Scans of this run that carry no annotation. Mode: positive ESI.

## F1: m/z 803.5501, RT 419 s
(140.010,8)
(156.995,7)
(158.962,7)
(220.939,8)
(226.939,10)
(276.013,7)
(285.248,7)
(294.942,6)
(326.891,7)
(330.130,8)
(344.292,16)
(345.201,7)
(346.300,9)
(408.288,100)
(409.294,31)
(410.288,21)
(411.293,7)
(413.262,6)
(414.268,7)
(418.243,18)
(421.234,9)
(421.265,8)
(438.288,7)
(453.166,7)
(467.294,8)
(469.836,7)
(502.373,7)
(508.233,7)
(545.738,7)
(606.127,7)
(667.786,9)
(681.428,9)
(689.327,6)
(734.981,7)
(746.948,8)
(801.479,8)

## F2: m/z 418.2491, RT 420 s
(143.997,2)
(147.077,1)
(159.114,2)
(180.067,2)
(187.999,1)
(214.968,1)
(260.212,2)
(271.150,2)
(287.147,2)
(295.226,2)
(300.923,2)
(305.243,2)
(305.939,2)
(311.120,1)
(322.280,2)
(323.270,1)
(331.071,1)
(334.921,2)
(350.889,1)
(351.900,1)
(354.289,1)
(367.191,2)
(379.217,2)
(381.379,2)
(393.344,2)
(413.742,2)
(415.326,1)
(416.294,3)
(416.358,1)
(416.446,1)
(416.743,1)
(418.248,100)

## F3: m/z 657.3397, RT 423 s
(133.087,8)
(158.903,11)
(184.135,9)
(189.125,8)
(204.925,8)
(287.140,8)
(288.936,9)
(289.173,10)
(337.135,9)
(345.201,10)
(349.146,10)
(359.139,9)
(385.197,10)
(385.873,10)
(406.864,9)
(415.265,8)
(454.348,8)
(473.748,10)
(495.284,15)
(521.401,9)
(528.180,9)
(534.801,8)
(539.280,30)
(540.280,13)
(541.283,20)
(559.247,10)
(560.368,12)
(580.958,10)
(623.383,9)
(631.214,8)
(639.273,9)
(653.386,15)
(654.165,9)
(655.277,15)
(655.405,13)
(657.338,100)

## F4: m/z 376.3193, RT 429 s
(116.059,8)
(130.073,10)
(188.088,9)
(251.082,8)
(289.089,7)
(290.959,10)
(292.918,8)
(295.154,7)
(311.004,8)
(316.149,7)
(337.197,7)
(357.216,9)
(374.229,12)
(376.318,100)

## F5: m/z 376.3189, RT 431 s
(133.087,5)
(150.136,5)
(158.968,8)
(166.085,6)
(191.122,5)
(203.960,7)
(207.133,6)
(227.096,5)
(243.944,6)
(273.854,5)
(295.263,7)
(303.920,5)
(306.064,7)
(306.235,6)
(309.203,6)
(309.868,5)
(310.278,6)
(311.256,8)
(311.323,6)
(333.415,6)
(341.130,5)
(344.195,7)
(350.140,7)
(360.256,6)
(367.652,5)
(370.274,5)
(374.318,5)
(376.318,100)

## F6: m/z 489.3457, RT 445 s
(157.015,5)
(250.169,6)
(288.919,19)
(311.285,5)
(341.278,8)
(403.124,5)
(413.258,5)
(419.229,5)
(450.995,6)
(459.420,6)
(468.357,5)
(483.077,8)
(486.302,7)
(487.320,6)
(487.355,12)
(487.395,9)
(489.345,100)

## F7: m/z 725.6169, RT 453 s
(225.814,4)
(374.302,100)
(375.305,26)
(586.994,4)
(723.449,5)

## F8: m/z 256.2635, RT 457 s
(95.084,5)
(101.003,5)
(111.117,4)
(112.990,4)
(117.093,5)
(119.067,5)
(135.113,4)
(159.152,6)
(161.131,4)
(164.918,4)
(179.003,5)
(189.163,4)
(193.028,5)
(205.013,5)
(214.916,4)
(217.256,4)
(236.936,4)
(243.876,5)
(254.248,4)
(256.263,100)

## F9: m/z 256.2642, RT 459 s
(48.970,2)
(107.084,2)
(117.982,2)
(122.039,2)
(130.123,2)
(135.115,2)
(135.996,2)
(144.139,2)
(145.097,2)
(157.090,2)
(158.097,1)
(165.153,2)
(182.783,1)
(183.909,2)
(189.111,2)
(189.160,1)
(190.092,2)
(190.911,2)
(194.120,1)
(208.077,1)
(213.916,1)
(214.919,2)
(226.021,1)
(226.901,2)
(237.141,1)
(239.138,2)
(245.922,2)
(246.056,2)
(250.179,2)
(250.204,2)
(254.250,2)
(256.264,100)

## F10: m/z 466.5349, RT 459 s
(143.110,16)
(267.724,19)
(298.835,21)
(301.186,21)
(329.838,20)
(330.909,18)
(349.288,18)
(355.817,16)
(404.660,29)
(460.718,22)
(463.268,20)
(464.322,19)
(466.533,100)

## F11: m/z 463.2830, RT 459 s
(194.930,86)
(211.933,88)
(227.195,69)
(257.953,62)
(298.236,71)
(321.163,60)
(340.282,72)
(349.099,81)
(361.871,66)
(388.749,100)
(393.206,57)
(398.732,64)
(415.177,66)
(420.220,66)
(431.746,83)
(439.719,67)
(445.182,74)
(460.159,66)
(461.303,86)
(461.440,47)

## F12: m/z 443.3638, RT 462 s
(98.058,4)
(105.070,5)
(106.077,4)
(109.100,3)
(122.099,9)
(135.002,3)
(151.091,3)
(153.121,3)
(164.098,3)
(172.115,3)
(174.032,3)
(174.092,4)
(179.008,3)
(189.138,25)
(190.123,50)
(191.125,6)
(192.125,3)
(207.145,10)
(222.168,3)
(236.238,4)
(240.012,3)
(254.145,3)
(281.151,3)
(292.091,4)
(293.201,4)
(297.120,3)
(322.276,9)
(323.285,3)
(377.173,3)
(401.012,3)
(430.110,4)
(434.745,4)
(441.262,9)
(441.385,3)
(441.770,4)
(443.361,100)

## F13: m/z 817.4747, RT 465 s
(241.151,6)
(247.056,7)
(273.176,7)
(320.995,6)
(387.365,7)
(401.216,7)
(424.896,6)
(432.656,6)
(439.714,7)
(450.801,8)
(454.366,7)
(465.348,9)
(467.363,7)
(472.960,6)
(481.006,7)
(511.303,7)
(521.315,8)
(532.411,7)
(581.348,8)
(609.086,7)
(643.788,6)
(653.739,6)
(654.665,6)
(661.773,7)
(680.893,6)
(688.789,6)
(704.786,7)
(736.148,6)
(747.471,6)
(803.354,8)
(803.546,7)
(804.556,6)
(813.526,8)
(814.515,8)
(815.514,19)
(817.465,100)

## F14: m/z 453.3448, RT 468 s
(120.081,5)
(140.920,5)
(173.080,5)
(215.102,5)
(220.915,7)
(293.273,5)
(306.089,9)
(308.706,6)
(319.048,5)
(323.220,6)
(325.292,5)
(325.913,6)
(326.154,5)
(351.243,6)
(378.345,5)
(391.220,6)
(407.286,5)
(413.265,7)
(414.272,8)
(419.237,5)
(438.896,6)
(439.196,5)
(441.242,6)
(450.234,6)
(450.293,5)
(450.746,6)
(451.214,6)
(451.305,11)
(453.345,100)

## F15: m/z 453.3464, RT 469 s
(52.065,4)
(133.087,4)
(178.989,3)
(186.036,4)
(204.099,4)
(220.211,4)
(267.147,4)
(282.819,4)
(289.184,5)
(300.198,4)
(301.180,4)
(311.288,3)
(324.739,4)
(341.228,4)
(365.157,4)
(371.244,5)
(385.178,4)
(389.207,4)
(394.206,5)
(409.176,4)
(413.263,8)
(414.269,4)
(414.317,4)
(417.275,4)
(421.256,5)
(426.119,4)
(432.413,4)
(435.289,4)
(436.305,4)
(448.825,5)
(449.266,6)
(449.356,4)
(451.224,4)
(451.312,8)
(453.345,100)

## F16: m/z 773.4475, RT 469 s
(149.126,6)
(150.066,7)
(158.963,7)
(218.917,7)
(222.115,7)
(226.967,8)
(234.162,9)
(237.963,8)
(265.734,10)
(265.958,8)
(281.138,7)
(285.254,8)
(349.276,6)
(350.688,6)
(397.100,8)
(412.289,8)
(419.226,6)
(426.173,6)
(453.348,7)
(467.530,6)
(498.903,9)
(506.341,7)
(530.355,7)
(541.426,7)
(569.146,10)
(572.956,9)
(637.163,6)
(741.416,7)
(759.654,7)
(760.466,8)
(763.306,7)
(763.416,7)
(769.515,6)
(770.399,10)
(771.482,30)
(773.440,100)

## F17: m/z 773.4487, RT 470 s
(125.061,11)
(137.135,9)
(149.070,10)
(184.122,11)
(187.115,9)
(215.134,10)
(226.952,14)
(232.150,10)
(243.186,9)
(249.222,11)
(259.041,9)
(262.106,10)
(302.225,10)
(312.153,11)
(317.208,13)
(357.315,9)
(362.931,12)
(365.126,10)
(430.906,9)
(435.156,9)
(453.341,13)
(465.333,12)
(613.395,10)
(623.328,9)
(634.869,10)
(643.443,10)
(698.932,11)
(702.841,9)
(719.235,9)
(723.029,9)
(747.992,9)
(769.824,12)
(770.516,12)
(771.484,60)
(771.564,11)
(773.446,100)

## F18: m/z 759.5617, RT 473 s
(115.081,3)
(121.065,2)
(134.014,2)
(143.033,3)
(161.119,3)
(180.088,3)
(213.108,3)
(226.950,3)
(289.258,3)
(300.109,2)
(350.893,3)
(371.137,2)
(375.290,3)
(375.324,2)
(396.323,3)
(404.255,2)
(410.299,4)
(413.398,3)
(424.897,2)
(430.235,3)
(433.290,3)
(471.299,2)
(472.069,2)
(552.846,2)
(554.856,3)
(605.104,2)
(622.844,2)
(648.964,3)
(656.178,2)
(695.764,2)
(723.973,3)
(755.546,2)
(756.456,5)
(757.626,3)
(757.927,2)
(759.561,100)

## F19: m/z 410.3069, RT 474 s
(108.040,5)
(129.989,5)
(144.102,5)
(245.058,4)
(282.913,4)
(298.913,6)
(343.107,4)
(346.308,9)
(346.967,5)
(408.347,4)
(410.305,100)

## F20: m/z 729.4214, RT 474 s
(156.995,4)
(235.110,5)
(288.920,4)
(291.184,4)
(292.268,5)
(306.897,5)
(346.307,5)
(364.990,5)
(397.243,4)
(397.334,4)
(411.299,5)
(413.264,5)
(441.306,4)
(457.694,6)
(488.327,4)
(517.265,4)
(687.520,4)
(691.403,4)
(711.284,5)
(714.392,4)
(725.469,7)
(726.469,3)
(727.460,19)
(727.536,4)
(727.796,4)
(729.419,100)

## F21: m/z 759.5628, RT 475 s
(107.090,3)
(173.014,3)
(184.114,3)
(226.953,5)
(236.167,3)
(285.143,3)
(294.932,3)
(325.048,3)
(350.896,3)
(362.939,3)
(366.908,3)
(405.264,3)
(413.183,3)
(473.167,3)
(510.106,3)
(522.884,3)
(536.875,3)
(552.243,3)
(554.879,3)
(556.958,3)
(577.443,3)
(609.493,3)
(622.861,3)
(623.766,3)
(652.792,3)
(664.683,3)
(692.313,3)
(693.424,3)
(710.355,3)
(731.354,3)
(741.551,4)
(749.850,3)
(755.460,3)
(755.529,3)
(757.460,4)
(759.558,100)

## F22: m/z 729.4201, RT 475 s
(149.058,7)
(151.047,8)
(178.117,6)
(226.949,5)
(265.969,6)
(271.088,7)
(277.171,5)
(287.956,8)
(329.021,7)
(337.230,6)
(341.178,7)
(389.259,6)
(398.918,7)
(400.829,6)
(403.751,7)
(410.321,5)
(448.298,7)
(473.228,7)
(479.257,6)
(492.903,6)
(521.278,8)
(534.838,6)
(553.469,6)
(593.847,5)
(649.419,6)
(652.425,5)
(670.355,6)
(677.537,6)
(709.374,6)
(714.487,6)
(725.478,6)
(726.446,11)
(726.985,5)
(727.081,9)
(727.456,25)
(729.419,100)

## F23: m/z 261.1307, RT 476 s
(122.059,7)
(125.034,6)
(137.110,8)
(178.989,7)
(180.149,8)
(190.979,6)
(195.915,7)
(201.094,8)
(240.910,7)
(251.976,8)
(259.079,7)
(259.112,11)
(259.281,17)
(261.130,100)

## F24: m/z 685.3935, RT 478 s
(101.063,8)
(134.999,7)
(153.050,8)
(198.896,8)
(205.141,8)
(221.152,7)
(226.947,8)
(233.173,9)
(235.138,8)
(285.103,8)
(297.202,8)
(315.089,7)
(350.334,9)
(378.988,7)
(391.157,8)
(432.221,8)
(489.823,10)
(523.289,8)
(539.132,7)
(540.057,8)
(546.267,7)
(551.116,8)
(555.193,8)
(557.813,7)
(602.858,7)
(607.343,7)
(617.380,11)
(619.265,8)
(621.789,7)
(632.850,11)
(642.308,7)
(669.484,8)
(681.450,18)
(683.429,31)
(683.877,8)
(685.388,100)

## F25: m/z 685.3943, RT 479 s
(199.098,6)
(226.953,6)
(271.157,5)
(307.207,6)
(309.143,5)
(319.129,7)
(333.876,5)
(344.140,5)
(372.169,5)
(396.913,7)
(467.285,5)
(482.871,6)
(536.128,4)
(563.340,5)
(606.661,6)
(613.282,4)
(621.511,4)
(629.390,4)
(640.307,6)
(644.145,5)
(669.237,7)
(681.141,7)
(681.443,6)
(682.318,4)
(682.437,5)
(682.534,4)
(683.241,4)
(683.331,8)
(683.432,18)
(685.394,100)

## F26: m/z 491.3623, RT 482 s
(121.107,4)
(123.119,3)
(138.065,4)
(149.027,4)
(189.133,3)
(193.156,6)
(207.148,5)
(220.111,5)
(220.936,8)
(224.077,4)
(233.195,4)
(238.120,5)
(271.079,4)
(282.281,4)
(288.915,4)
(292.922,4)
(321.056,3)
(325.203,5)
(327.198,4)
(329.271,4)
(336.088,3)
(349.188,4)
(356.911,4)
(410.272,4)
(420.302,3)
(444.124,3)
(450.408,4)
(469.970,4)
(471.268,3)
(471.806,3)
(476.847,4)
(480.433,3)
(480.936,4)
(489.379,3)
(489.520,4)
(491.360,100)

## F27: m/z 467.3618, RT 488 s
(189.092,4)
(199.134,6)
(215.138,4)
(226.955,4)
(226.985,4)
(262.938,4)
(268.806,4)
(270.250,5)
(271.767,4)
(293.109,5)
(295.801,4)
(312.660,6)
(327.927,4)
(331.955,5)
(341.072,5)
(362.200,4)
(387.180,4)
(403.151,8)
(406.254,4)
(407.205,5)
(425.257,4)
(427.176,4)
(447.679,5)
(451.151,4)
(463.273,6)
(463.777,5)
(464.277,4)
(464.323,5)
(464.797,6)
(465.256,7)
(465.742,5)
(467.359,100)

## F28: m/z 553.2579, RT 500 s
(165.084,2)
(173.075,2)
(181.091,3)
(206.200,2)
(215.085,2)
(223.139,3)
(226.955,2)
(265.952,2)
(270.973,2)
(271.118,2)
(288.924,4)
(289.949,2)
(316.808,2)
(330.854,2)
(398.907,2)
(419.197,3)
(424.898,3)
(427.353,2)
(431.113,3)
(449.850,2)
(454.196,2)
(477.402,2)
(488.307,3)
(493.044,2)
(494.942,2)
(523.125,2)
(535.326,2)
(538.841,2)
(545.649,2)
(547.338,2)
(550.289,3)
(550.340,2)
(550.555,2)
(550.642,3)
(551.358,12)
(553.255,100)

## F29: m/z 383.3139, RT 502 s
(160.135,5)
(180.026,5)
(193.048,6)
(225.183,5)
(235.116,5)
(242.885,5)
(260.135,5)
(286.011,5)
(314.848,5)
(323.234,7)
(337.837,5)
(337.874,4)
(344.236,6)
(363.326,4)
(366.230,5)
(367.286,8)
(376.678,5)
(381.223,10)
(381.282,6)
(381.312,5)
(383.313,100)

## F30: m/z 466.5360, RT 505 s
(113.130,4)
(146.862,5)
(185.985,4)
(189.026,5)
(226.946,4)
(232.132,5)
(239.242,4)
(242.283,5)
(246.965,4)
(257.941,4)
(265.961,4)
(270.983,4)
(271.071,5)
(283.170,6)
(312.895,4)
(318.155,5)
(331.165,4)
(332.822,4)
(344.794,5)
(353.196,6)
(395.305,5)
(403.155,4)
(404.799,7)
(409.743,4)
(412.027,4)
(419.359,6)
(424.752,4)
(425.216,6)
(459.304,5)
(463.279,22)
(463.780,11)
(464.287,18)
(464.340,5)
(464.724,5)
(464.783,4)
(466.533,100)

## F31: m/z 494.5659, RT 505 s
(135.002,7)
(158.965,9)
(176.107,11)
(215.085,7)
(217.200,8)
(220.941,7)
(226.948,8)
(267.098,8)
(288.918,18)
(289.854,8)
(290.909,7)
(294.931,7)
(315.188,9)
(326.912,9)
(335.296,8)
(356.281,9)
(381.682,9)
(401.670,9)
(402.855,8)
(416.982,7)
(417.189,9)
(430.208,11)
(449.187,9)
(456.251,8)
(462.200,8)
(463.802,7)
(489.294,12)
(491.298,7)
(491.356,9)
(491.405,7)
(491.661,8)
(492.257,8)
(492.295,13)
(494.567,100)

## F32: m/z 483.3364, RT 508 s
(226.955,8)
(228.953,7)
(251.086,9)
(298.903,7)
(314.083,8)
(337.150,7)
(351.262,9)
(369.827,6)
(386.710,9)
(407.350,7)
(421.183,6)
(437.280,8)
(450.255,6)
(464.505,8)
(469.305,6)
(477.924,6)
(480.533,5)
(481.261,25)
(481.525,7)
(483.331,100)

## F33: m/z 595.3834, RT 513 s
(148.932,6)
(158.963,6)
(182.108,7)
(215.123,6)
(226.958,7)
(230.132,8)
(365.153,7)
(381.239,6)
(387.192,6)
(390.850,6)
(409.349,6)
(435.241,6)
(461.228,10)
(461.294,7)
(464.223,8)
(465.265,6)
(469.245,7)
(492.258,8)
(497.234,6)
(531.236,7)
(532.246,6)
(533.252,22)
(533.504,7)
(534.253,23)
(535.257,11)
(536.285,8)
(554.298,7)
(555.287,7)
(562.270,7)
(565.278,7)
(575.703,6)
(578.247,7)
(589.857,8)
(592.253,7)
(592.335,7)
(593.276,100)

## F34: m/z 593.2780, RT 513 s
(155.075,2)
(173.078,1)
(193.122,2)
(205.138,2)
(226.952,1)
(431.181,2)
(446.215,1)
(447.215,4)
(459.211,2)
(460.222,2)
(461.102,2)
(461.229,4)
(473.232,2)
(474.211,1)
(478.226,2)
(484.766,2)
(487.254,2)
(489.230,2)
(505.225,3)
(506.237,2)
(520.246,2)
(525.286,2)
(529.828,2)
(533.250,10)
(534.203,1)
(534.254,4)
(558.474,2)
(559.078,1)
(565.257,1)
(566.292,2)
(569.393,2)
(576.499,2)
(591.255,2)
(591.372,4)
(591.458,2)
(593.275,100)

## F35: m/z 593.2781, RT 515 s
(121.067,1)
(233.064,1)
(267.115,1)
(323.095,1)
(382.180,1)
(444.388,1)
(451.231,1)
(460.226,2)
(461.225,5)
(465.029,1)
(478.229,1)
(487.254,2)
(488.243,2)
(493.208,1)
(505.044,1)
(505.225,6)
(511.595,1)
(520.251,2)
(525.885,1)
(532.218,1)
(533.255,14)
(534.261,6)
(535.251,3)
(539.862,1)
(553.280,1)
(555.313,1)
(562.367,1)
(563.359,1)
(564.234,1)
(565.274,2)
(566.272,1)
(569.712,1)
(576.463,2)
(590.401,2)
(591.447,1)
(593.274,100)

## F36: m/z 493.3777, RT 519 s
(65.991,2)
(167.064,2)
(168.071,2)
(205.196,2)
(208.950,2)
(220.939,2)
(232.129,2)
(239.088,2)
(240.071,2)
(242.244,2)
(243.163,2)
(255.187,2)
(277.967,2)
(280.754,2)
(283.174,2)
(283.265,5)
(284.264,2)
(288.919,6)
(324.718,2)
(362.924,2)
(405.060,2)
(425.380,2)
(433.004,2)
(437.239,2)
(443.223,2)
(449.353,2)
(461.803,3)
(463.293,2)
(464.266,2)
(483.943,2)
(484.745,2)
(490.304,2)
(490.416,2)
(490.818,2)
(491.128,3)
(493.377,100)

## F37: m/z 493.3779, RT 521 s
(155.066,2)
(162.900,1)
(270.309,2)
(275.111,2)
(312.174,2)
(336.292,2)
(347.167,1)
(366.951,2)
(409.409,1)
(414.426,2)
(447.229,1)
(453.174,2)
(459.927,2)
(471.714,1)
(475.447,2)
(490.299,2)
(490.982,1)
(491.252,2)
(493.376,100)

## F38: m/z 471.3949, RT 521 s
(106.069,9)
(106.903,7)
(142.938,6)
(171.828,6)
(189.137,27)
(190.121,36)
(191.117,14)
(200.950,6)
(207.143,9)
(271.167,5)
(274.253,8)
(282.187,6)
(285.184,7)
(287.723,8)
(326.168,5)
(350.307,6)
(351.299,11)
(367.042,6)
(370.865,6)
(401.148,6)
(403.183,6)
(419.229,7)
(425.228,7)
(430.291,8)
(431.155,5)
(467.231,6)
(468.404,6)
(468.538,6)
(469.176,7)
(469.206,5)
(469.279,8)
(469.311,7)
(469.540,8)
(471.391,100)

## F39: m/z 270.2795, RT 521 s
(149.131,9)
(155.108,7)
(158.958,5)
(223.124,8)
(227.096,6)
(229.068,6)
(233.184,6)
(268.161,7)
(270.278,100)

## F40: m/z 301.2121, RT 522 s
(123.114,8)
(180.182,9)
(182.161,8)
(192.186,9)
(196.185,11)
(202.188,7)
(229.224,7)
(239.235,13)
(240.237,9)
(243.199,7)
(257.247,20)
(258.252,40)
(259.260,8)
(259.821,6)
(276.260,7)
(283.174,5)
(299.141,11)
(299.192,9)
(299.268,9)
(301.212,100)

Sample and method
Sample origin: Cyanobacteria
Acquired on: maXis
Preparation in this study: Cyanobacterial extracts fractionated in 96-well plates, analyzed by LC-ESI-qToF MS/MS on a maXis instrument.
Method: LC-ESI-qToF MS/MS, maXis
Study: Cyanobacteria
